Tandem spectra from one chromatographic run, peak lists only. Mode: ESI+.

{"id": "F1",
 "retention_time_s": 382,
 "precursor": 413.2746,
 "MZ": [381.2530, 264.1947, 382.2576, 411.0951, 237.2012, 175.0855, 236.1986, 158.0602, 371.1597, 383.2559, 301.1477, 413.2775, 265.1960, 266.2038],
 "RelativeIntensity": [100, 28, 22, 19, 18, 18, 14, 10, 10, 9, 8, 8, 8, 7]}

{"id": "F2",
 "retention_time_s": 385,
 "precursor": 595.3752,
 "MZ": [595.3820, 211.1605, 173.1299, 262.0956, 230.1073, 365.1648, 572.2988, 199.1200, 220.9018, 240.0971, 275.0609, 120.0860, 74.9633, 437.2034],
 "RelativeIntensity": [100, 4, 4, 4, 4, 4, 3, 3, 3, 3, 3, 3, 3, 3]}

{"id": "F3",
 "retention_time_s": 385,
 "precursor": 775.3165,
 "MZ": [775.3257, 664.2401, 662.2414, 666.2531, 771.4789, 773.5082, 220.1008, 665.2493, 331.2172, 397.8369, 226.9501, 272.1341, 754.4675, 663.9575],
 "RelativeIntensity": [100, 48, 33, 15, 14, 13, 13, 12, 11, 11, 10, 9, 9, 9]}

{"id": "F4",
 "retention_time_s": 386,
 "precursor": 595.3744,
 "MZ": [595.3812, 549.9697, 151.0749, 187.0488, 320.2430, 117.0517, 520.9195, 159.0878, 155.0719, 185.1237, 489.3409, 243.1304, 415.8658, 540.6830],
 "RelativeIntensity": [100, 3, 3, 3, 3, 2, 2, 2, 2, 2, 2, 2, 2, 2]}

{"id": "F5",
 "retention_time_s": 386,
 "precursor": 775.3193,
 "MZ": [775.3276, 662.2445, 665.2418, 664.2399, 663.2332, 772.4807, 354.0489, 440.2755, 465.0893, 420.0244, 680.8287, 419.1927, 214.1412, 567.1849],
 "RelativeIntensity": [100, 41, 22, 18, 13, 10, 9, 7, 7, 7, 6, 6, 6, 6]}

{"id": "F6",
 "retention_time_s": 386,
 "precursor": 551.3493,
 "MZ": [551.3571, 331.1844, 156.0736, 231.0924, 363.6599, 465.2435, 231.1136, 476.3210, 535.3507, 344.2124, 394.1096, 177.0592, 466.2447, 516.0474],
 "RelativeIntensity": [100, 13, 9, 6, 6, 6, 6, 6, 6, 5, 5, 5, 5, 5]}

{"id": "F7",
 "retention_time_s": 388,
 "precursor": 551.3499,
 "MZ": [551.3552, 466.2476, 331.1669, 140.0757, 475.3233, 287.1409, 374.1505, 158.1531, 428.1573, 445.0964, 486.2953, 494.2856, 538.3124, 473.3466],
 "RelativeIntensity": [100, 5, 4, 4, 4, 3, 3, 3, 3, 3, 3, 3, 3, 3]}

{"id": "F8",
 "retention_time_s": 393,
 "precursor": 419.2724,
 "MZ": [419.2775, 308.2685, 416.3052, 361.2015, 163.9704, 354.2200, 111.0412, 347.1775, 351.1928, 412.6865, 293.1371, 358.1391, 369.7170, 161.1383],
 "RelativeIntensity": [100, 6, 4, 4, 3, 3, 3, 3, 3, 3, 3, 3, 3, 3]}

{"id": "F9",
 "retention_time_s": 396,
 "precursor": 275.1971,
 "MZ": [275.2000, 215.1772, 257.1918, 185.1318, 159.1150, 133.0985, 219.1449, 191.1091, 135.1143, 105.0674, 123.1148, 131.0897, 239.1797, 229.1887],
 "RelativeIntensity": [100, 68, 29, 25, 20, 18, 18, 17, 16, 16, 16, 16, 15, 14]}

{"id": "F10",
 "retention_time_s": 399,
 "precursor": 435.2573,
 "MZ": [435.2610, 397.0230, 433.3257, 325.2668, 390.1325, 141.0642, 423.2406, 370.2098, 416.3365, 337.2280, 365.3849, 378.7567, 346.2758, 213.0270],
 "RelativeIntensity": [100, 8, 7, 6, 6, 6, 6, 6, 6, 6, 6, 5, 5, 5]}

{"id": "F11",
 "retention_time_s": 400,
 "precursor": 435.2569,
 "MZ": [435.2586, 301.1732, 316.2023, 396.8526, 247.0785, 362.1772, 409.2799, 109.0980, 337.2501, 391.1241, 148.9296, 210.9694, 418.8625, 279.1891],
 "RelativeIntensity": [100, 5, 4, 4, 4, 4, 4, 4, 4, 4, 3, 3, 3, 3]}

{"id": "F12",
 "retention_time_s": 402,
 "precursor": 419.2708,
 "MZ": [419.2744, 352.1826, 351.1876, 337.1441, 384.1877, 398.1900, 177.0963, 228.9822, 258.1085, 332.8635, 235.0731, 350.8914, 253.1600, 329.1734],
 "RelativeIntensity": [100, 11, 10, 10, 9, 9, 8, 8, 8, 7, 7, 7, 7, 7]}

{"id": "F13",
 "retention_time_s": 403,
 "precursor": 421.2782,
 "MZ": [421.2819, 419.2763, 419.1809, 249.1763, 341.1988, 293.7110, 136.1230, 181.1215, 220.0389, 375.1712, 288.9238, 351.1977, 118.9480, 209.1178],
 "RelativeIntensity": [100, 83, 10, 7, 7, 6, 6, 6, 6, 6, 6, 6, 6, 6]}

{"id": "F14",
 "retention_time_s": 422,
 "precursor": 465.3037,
 "MZ": [465.3063, 353.2032, 157.1031, 259.9921, 313.2783, 433.1044, 186.0563, 207.0673, 249.0721, 450.3639, 134.0912, 243.1799, 334.2738, 356.2957],
 "RelativeIntensity": [100, 20, 11, 11, 9, 8, 8, 8, 8, 8, 7, 7, 7, 7]}

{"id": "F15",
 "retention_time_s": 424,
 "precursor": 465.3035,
 "MZ": [465.3067, 353.2094, 347.1825, 419.2778, 463.2993, 363.1548, 263.1015, 354.2112, 213.1663, 436.2236, 277.2302, 420.2653, 246.1218, 207.1675],
 "RelativeIntensity": [100, 13, 10, 7, 7, 7, 6, 6, 6, 5, 4, 4, 4, 4]}

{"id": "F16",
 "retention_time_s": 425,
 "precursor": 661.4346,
 "MZ": [353.2054, 354.2060, 355.2146, 363.1825, 320.1855, 320.2389, 628.5500, 260.7209, 315.1586, 359.2250, 267.0548, 217.2042, 237.0697, 265.1425],
 "RelativeIntensity": [100, 36, 7, 6, 5, 5, 5, 5, 5, 5, 5, 5, 4, 4]}

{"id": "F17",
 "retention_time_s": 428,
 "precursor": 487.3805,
 "MZ": [487.3833, 353.1975, 147.0673, 158.0874, 412.6843, 163.0712, 149.0605, 238.1803, 249.1032, 419.1795, 410.1251, 442.2119, 485.2866, 396.7884],
 "RelativeIntensity": [100, 7, 6, 5, 5, 5, 4, 4, 4, 4, 4, 4, 4, 4]}

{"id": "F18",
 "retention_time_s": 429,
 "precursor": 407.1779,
 "MZ": [241.1197, 189.0517, 407.1824, 242.1224, 259.1304, 190.0533, 405.2628, 243.1274, 393.7308, 295.1180, 361.8975, 349.1826, 365.1611, 372.0773],
 "RelativeIntensity": [100, 36, 22, 20, 12, 5, 4, 3, 3, 3, 3, 3, 3, 3]}

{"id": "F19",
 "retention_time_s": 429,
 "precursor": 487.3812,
 "MZ": [487.3858, 143.0429, 429.2533, 243.1307, 409.1878, 106.0643, 241.1278, 347.1474, 216.9936, 418.9486, 226.9600, 242.0147, 177.1204, 353.2052],
 "RelativeIntensity": [100, 6, 6, 6, 6, 6, 6, 6, 5, 5, 5, 5, 5, 5]}

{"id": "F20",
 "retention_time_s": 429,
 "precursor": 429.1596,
 "MZ": [211.0339, 429.1617, 212.0388, 401.1697, 413.3717, 281.1106, 233.1001, 311.2943, 383.1667, 402.1802, 249.2611, 359.2178, 226.9540, 400.1779],
 "RelativeIntensity": [100, 28, 21, 13, 13, 13, 10, 10, 9, 8, 8, 8, 8, 8]}

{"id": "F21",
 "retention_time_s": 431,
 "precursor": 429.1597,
 "MZ": [211.0339, 429.1640, 212.0362, 281.1113, 399.1770, 219.1355, 138.9917, 407.1571, 226.0852, 107.9668, 402.1718, 199.0315, 283.1110, 259.1043],
 "RelativeIntensity": [100, 19, 12, 11, 6, 5, 5, 5, 5, 4, 4, 4, 4, 4]}

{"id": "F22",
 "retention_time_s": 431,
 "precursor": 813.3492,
 "MZ": [429.1647, 211.0327, 430.1671, 212.0350, 431.1664, 281.1143, 219.1396, 220.1422, 105.0418, 371.1660, 536.1345, 811.4792, 283.1110, 464.1588],
 "RelativeIntensity": [100, 98, 24, 15, 13, 13, 9, 7, 6, 6, 6, 6, 5, 5]}

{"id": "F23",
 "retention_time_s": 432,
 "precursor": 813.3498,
 "MZ": [429.1644, 211.0333, 430.1671, 429.2221, 431.1643, 794.3649, 647.2953, 241.1165, 281.1100, 212.0371, 407.1806, 793.3538, 432.2642, 149.0584],
 "RelativeIntensity": [100, 36, 26, 6, 4, 4, 4, 4, 4, 3, 3, 3, 3, 2]}

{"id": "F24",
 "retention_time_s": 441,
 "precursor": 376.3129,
 "MZ": [376.3145, 292.9291, 173.1030, 126.1363, 300.3232, 196.0640, 259.0008, 373.2829, 305.9302, 109.0238, 145.0634, 297.1445, 347.8658, 374.1833],
 "RelativeIntensity": [100, 10, 9, 9, 9, 9, 9, 8, 8, 8, 8, 8, 8, 8]}

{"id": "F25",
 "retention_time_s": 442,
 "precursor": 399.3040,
 "MZ": [399.3065, 397.2799, 311.2904, 157.0703, 217.1482, 241.0671, 366.2673, 330.9263, 238.9672, 265.0287, 397.2482, 361.1921, 262.9202, 304.9388],
 "RelativeIntensity": [100, 11, 7, 7, 7, 6, 6, 6, 6, 6, 6, 5, 5, 5]}

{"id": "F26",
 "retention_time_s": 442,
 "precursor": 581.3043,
 "MZ": [581.3099, 553.2780, 494.2601, 554.2738, 466.2216, 421.2346, 490.9565, 279.2016, 493.2486, 320.8691, 561.4681, 274.9509, 249.1846, 327.2144],
 "RelativeIntensity": [100, 12, 10, 8, 7, 6, 6, 5, 5, 5, 5, 5, 4, 4]}

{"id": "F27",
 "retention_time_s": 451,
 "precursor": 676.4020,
 "MZ": [676.4052, 609.3611, 496.3828, 624.3644, 375.2220, 609.9165, 494.8142, 359.2766, 377.2349, 349.3634, 581.7153, 348.2866, 263.1300, 430.9149],
 "RelativeIntensity": [100, 4, 4, 3, 3, 3, 3, 3, 3, 3, 3, 3, 3, 3]}

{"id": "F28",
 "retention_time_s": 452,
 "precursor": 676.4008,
 "MZ": [676.4073, 207.1732, 645.3834, 149.0874, 311.9409, 391.1669, 519.7974, 673.4783, 195.1624, 262.1176, 350.1867, 609.3768, 640.0195, 557.3406],
 "RelativeIntensity": [100, 2, 2, 2, 2, 2, 2, 2, 2, 2, 2, 2, 2, 2]}

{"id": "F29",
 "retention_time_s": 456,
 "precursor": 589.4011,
 "MZ": [589.4084, 587.3910, 279.1914, 587.2285, 275.1972, 293.2076, 135.0842, 289.1506, 333.2025, 277.2039, 280.1989, 359.1230, 481.2903, 547.3401],
 "RelativeIntensity": [100, 25, 8, 5, 4, 3, 3, 3, 3, 2, 2, 2, 2, 2]}

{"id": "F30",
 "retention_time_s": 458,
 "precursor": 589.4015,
 "MZ": [589.4052, 587.3892, 279.1929, 333.2001, 334.2056, 323.1993, 335.1799, 321.1974, 521.1348, 378.2061, 278.2182, 445.3506, 573.4880, 307.0837],
 "RelativeIntensity": [100, 9, 8, 4, 2, 2, 2, 1, 1, 1, 1, 1, 1, 1]}

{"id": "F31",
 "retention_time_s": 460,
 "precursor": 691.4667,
 "MZ": [691.4731, 301.1073, 323.1964, 358.1540, 559.4224, 197.0969, 132.1003, 400.4050, 467.3149, 689.1263, 687.4448, 689.3144, 688.3897, 338.1715],
 "RelativeIntensity": [100, 6, 6, 6, 6, 5, 4, 4, 4, 4, 4, 4, 4, 4]}

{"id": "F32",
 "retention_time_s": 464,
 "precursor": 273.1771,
 "MZ": [273.1798, 230.2178, 229.2232, 248.2274, 212.2061, 179.0400, 44.9969, 231.2249, 259.0808, 192.0850, 169.0289, 243.9590, 163.1168, 168.0934],
 "RelativeIntensity": [100, 27, 14, 13, 11, 8, 8, 7, 7, 6, 6, 6, 6, 6]}

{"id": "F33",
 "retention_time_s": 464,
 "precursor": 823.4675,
 "MZ": [823.4745, 173.1344, 223.1341, 462.7257, 121.1019, 555.3303, 256.0557, 323.2016, 349.0733, 388.1993, 767.5380, 497.1902, 517.3081, 184.1009],
 "RelativeIntensity": [100, 7, 7, 7, 7, 6, 6, 6, 6, 6, 6, 6, 6, 6]}

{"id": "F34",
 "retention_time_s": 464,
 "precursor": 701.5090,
 "MZ": [701.5157, 303.1756, 147.1203, 687.7722, 469.7999, 678.3204, 551.3879, 279.1917, 621.9993, 225.2142, 307.1812, 685.4305, 110.0654, 103.0699],
 "RelativeIntensity": [100, 9, 6, 5, 5, 4, 4, 4, 4, 4, 4, 4, 4, 4]}

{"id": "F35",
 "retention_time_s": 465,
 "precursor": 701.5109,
 "MZ": [701.5157, 423.2060, 699.4635, 504.0091, 583.2344, 225.1519, 362.2904, 295.0284, 358.1464, 489.2917, 402.8061, 485.3948, 321.1978, 499.9154],
 "RelativeIntensity": [100, 1, 1, 1, 1, 1, 1, 1, 1, 1, 1, 1, 1, 1]}

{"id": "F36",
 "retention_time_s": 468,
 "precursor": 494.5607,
 "MZ": [494.5632, 288.9204, 491.3318, 491.3000, 264.9284, 349.1703, 459.3669, 452.8250, 220.9336, 226.9657, 247.1346, 332.8592, 480.1677, 226.9436],
 "RelativeIntensity": [100, 13, 11, 8, 8, 7, 7, 7, 7, 7, 7, 6, 6, 6]}

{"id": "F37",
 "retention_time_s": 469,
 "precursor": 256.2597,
 "MZ": [256.2618, 234.9351, 187.0400, 190.1671, 149.1309, 197.9133, 200.0781, 213.9250, 109.0965, 239.9466, 178.9857],
 "RelativeIntensity": [100, 5, 5, 4, 4, 4, 4, 4, 3, 3, 3]}

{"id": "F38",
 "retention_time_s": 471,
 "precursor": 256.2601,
 "MZ": [256.2618, 129.0729, 250.1884, 166.9937, 185.9935, 166.0664, 231.0437, 125.0947, 102.0944, 207.1732, 254.1710, 119.0845, 107.0832, 113.9647],
 "RelativeIntensity": [100, 7, 6, 5, 5, 5, 5, 5, 5, 5, 5, 5, 5, 4]}

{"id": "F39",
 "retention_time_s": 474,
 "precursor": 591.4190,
 "MZ": [411.3626, 412.3638, 591.4236, 589.4062, 413.3647, 429.3755, 430.3756, 572.4606, 587.8833, 95.0894, 285.2717, 149.0974, 554.4648, 191.1544],
 "RelativeIntensity": [100, 40, 36, 19, 9, 6, 5, 5, 4, 4, 4, 4, 4, 4]}

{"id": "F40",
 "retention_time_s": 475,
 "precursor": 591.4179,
 "MZ": [411.3618, 412.3657, 589.4055, 591.4236, 429.3651, 430.3693, 275.1971, 107.0854, 390.8405, 413.3726, 288.9441, 255.1018, 257.2011, 588.4270],
 "RelativeIntensity": [100, 50, 26, 22, 15, 8, 8, 8, 7, 7, 7, 6, 6, 6]}

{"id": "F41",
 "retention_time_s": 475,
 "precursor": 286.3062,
 "MZ": [286.3091, 284.2932, 229.2201, 220.9281, 240.1631, 268.3024, 269.2879],
 "RelativeIntensity": [100, 12, 8, 7, 7, 7, 6]}

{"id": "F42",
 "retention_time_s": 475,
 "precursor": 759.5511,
 "MZ": [759.5583, 450.3176, 272.2027, 217.9325, 274.1996, 677.2029, 158.0226, 223.1585, 471.3296, 323.1921, 576.4196, 441.8846, 579.3622, 281.1013],
 "RelativeIntensity": [100, 3, 3, 3, 3, 3, 3, 3, 3, 3, 3, 3, 3, 2]}

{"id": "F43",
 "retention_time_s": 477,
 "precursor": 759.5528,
 "MZ": [759.5592, 560.8848, 453.2535, 221.0287, 398.8851, 508.8828, 536.2948, 632.7894, 522.3147, 234.1157, 488.9003, 587.3856, 585.7562, 730.6512],
 "RelativeIntensity": [100, 1, 1, 1, 1, 1, 1, 1, 1, 1, 1, 1, 1, 1]}

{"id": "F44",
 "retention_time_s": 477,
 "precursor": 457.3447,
 "MZ": [457.3498, 410.3396, 455.3413, 301.1799, 421.3549, 320.1039, 454.2775, 455.2358],
 "RelativeIntensity": [100, 4, 4, 4, 4, 4, 4, 3]}

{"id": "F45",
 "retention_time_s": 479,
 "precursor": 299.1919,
 "MZ": [299.1953, 237.2239, 256.2395, 182.0570, 289.1637, 199.1363, 187.0348, 173.1294, 217.1953, 129.0909, 139.1110, 158.1875, 236.9992, 279.2419],
 "RelativeIntensity": [100, 11, 8, 8, 8, 7, 6, 6, 6, 6, 6, 6, 6, 6]}

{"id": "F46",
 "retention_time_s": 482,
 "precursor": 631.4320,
 "MZ": [631.4389, 629.4208, 525.3761, 485.3814, 335.1308, 629.3725, 338.2606, 305.1410, 628.4246, 220.9406, 158.9672, 177.1094, 227.9652, 348.2895],
 "RelativeIntensity": [100, 3, 3, 3, 2, 2, 2, 2, 2, 2, 2, 2, 2, 2]}

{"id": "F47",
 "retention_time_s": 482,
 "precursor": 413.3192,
 "MZ": [413.3229, 379.2914, 286.1460, 292.2250, 139.0150, 395.3690, 400.0029, 332.2027, 178.0617, 154.0297, 295.1886, 376.3064, 405.2748, 105.0722],
 "RelativeIntensity": [100, 9, 9, 9, 9, 9, 9, 8, 7, 7, 6, 6, 6, 6]}

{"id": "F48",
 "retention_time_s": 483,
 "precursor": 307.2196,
 "MZ": [307.2234, 305.2460, 305.1622, 123.0860, 261.1873, 230.8684, 135.0725],
 "RelativeIntensity": [100, 17, 11, 8, 8, 7, 7]}

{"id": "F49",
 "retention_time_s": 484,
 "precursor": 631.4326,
 "MZ": [631.4391, 335.1283, 629.4210, 485.3755, 288.9205, 301.1684, 525.3740, 161.0974, 367.1866, 353.1991, 613.4672, 201.1301, 315.1906, 629.2744],
 "RelativeIntensity": [100, 3, 2, 2, 2, 2, 2, 2, 1, 1, 1, 1, 1, 1]}

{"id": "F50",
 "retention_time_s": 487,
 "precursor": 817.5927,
 "MZ": [817.5991, 158.9687, 751.6642, 318.2191, 163.1146, 485.0262, 313.2677, 675.5771, 726.2405, 291.7828, 733.7964, 211.1254, 330.1164, 303.2455],
 "RelativeIntensity": [100, 10, 9, 8, 8, 8, 7, 7, 7, 7, 7, 7, 7, 7]}

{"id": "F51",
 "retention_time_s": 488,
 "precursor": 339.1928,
 "MZ": [339.1959, 279.1920, 280.1956, 337.1007, 311.1841, 202.7704, 295.8630, 309.1802, 279.2652, 322.1580, 296.1678, 318.7233, 310.2135, 314.1735],
 "RelativeIntensity": [100, 20, 6, 5, 4, 4, 3, 3, 3, 3, 3, 3, 3, 3]}

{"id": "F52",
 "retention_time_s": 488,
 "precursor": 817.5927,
 "MZ": [817.5968, 226.9527, 243.9344, 768.8299, 309.2292, 266.1481, 402.2668, 555.7062, 673.0750, 813.6606, 693.3383, 219.1504, 494.5802, 569.3870],
 "RelativeIntensity": [100, 8, 8, 7, 6, 6, 6, 6, 6, 6, 5, 5, 5, 5]}

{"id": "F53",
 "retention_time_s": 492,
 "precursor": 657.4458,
 "MZ": [657.4537, 335.1351, 283.2414, 229.0743, 359.0894, 482.2037, 159.0829, 324.8724, 406.2898, 613.0737, 620.4984, 637.2089, 198.0345, 318.0279],
 "RelativeIntensity": [100, 12, 5, 5, 5, 5, 4, 4, 4, 4, 4, 4, 4, 4]}

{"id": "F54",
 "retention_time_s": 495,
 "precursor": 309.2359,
 "MZ": [309.2377, 307.2195, 155.9772, 158.9660, 218.8587, 244.1147, 284.7332, 271.1622, 307.1588, 228.9215, 287.1363, 266.1772, 277.1536, 279.2252],
 "RelativeIntensity": [100, 23, 9, 8, 8, 8, 8, 7, 7, 7, 6, 6, 6, 6]}

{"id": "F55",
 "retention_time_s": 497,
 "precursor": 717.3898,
 "MZ": [717.3959, 499.2641, 715.3774, 333.2029, 500.2746, 497.2539, 334.2008, 241.1163, 332.1940, 331.1845, 315.1916, 498.2504, 552.3424, 130.8632],
 "RelativeIntensity": [100, 50, 35, 33, 24, 19, 13, 12, 9, 8, 7, 7, 7, 7]}

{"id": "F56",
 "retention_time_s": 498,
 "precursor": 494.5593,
 "MZ": [494.5645, 492.3247, 420.3626, 354.2136, 492.4103, 435.3897, 295.1824, 144.0753, 485.3025, 335.2789, 185.1317, 216.0355, 391.3088, 301.2040],
 "RelativeIntensity": [100, 7, 5, 4, 4, 4, 4, 4, 4, 4, 4, 4, 4, 4]}

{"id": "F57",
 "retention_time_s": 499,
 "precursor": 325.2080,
 "MZ": [325.2098, 303.1834, 151.0479, 322.3621, 300.1929, 153.1369, 298.7394, 106.0395, 272.2093, 281.1764, 94.0712, 323.1967, 243.2299, 285.2798],
 "RelativeIntensity": [100, 14, 10, 10, 9, 9, 9, 8, 8, 8, 8, 8, 7, 7]}

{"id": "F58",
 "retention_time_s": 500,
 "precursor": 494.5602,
 "MZ": [494.5646, 242.2878, 226.9490, 292.9094, 135.0564, 181.0676, 254.0570, 133.0974, 302.7676, 353.1544, 429.1413, 184.1419, 379.2179, 475.3483],
 "RelativeIntensity": [100, 16, 12, 8, 7, 7, 7, 7, 7, 6, 6, 6, 6, 6]}

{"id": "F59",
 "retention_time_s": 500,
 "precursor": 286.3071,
 "MZ": [286.3085, 243.2334, 220.9439, 225.2238, 125.1327, 223.2001, 220.2069, 224.2064, 284.2886],
 "RelativeIntensity": [100, 15, 8, 7, 6, 6, 5, 5, 5]}

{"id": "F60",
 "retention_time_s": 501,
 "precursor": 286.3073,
 "MZ": [286.3094, 243.2296, 284.2985, 220.9369, 191.1074, 127.1513, 157.1256, 168.0990, 230.0676, 119.0867, 226.2255, 222.9117, 284.1567, 263.9093],
 "RelativeIntensity": [100, 31, 13, 6, 6, 5, 5, 5, 5, 5, 5, 4, 4, 4]}

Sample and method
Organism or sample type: Cyanobacteria
Mass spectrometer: maXis
Preparation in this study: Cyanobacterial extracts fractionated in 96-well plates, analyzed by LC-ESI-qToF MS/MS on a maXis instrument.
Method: LC-ESI-qToF MS/MS, maXis
Study: Cyanobacteria
Accession: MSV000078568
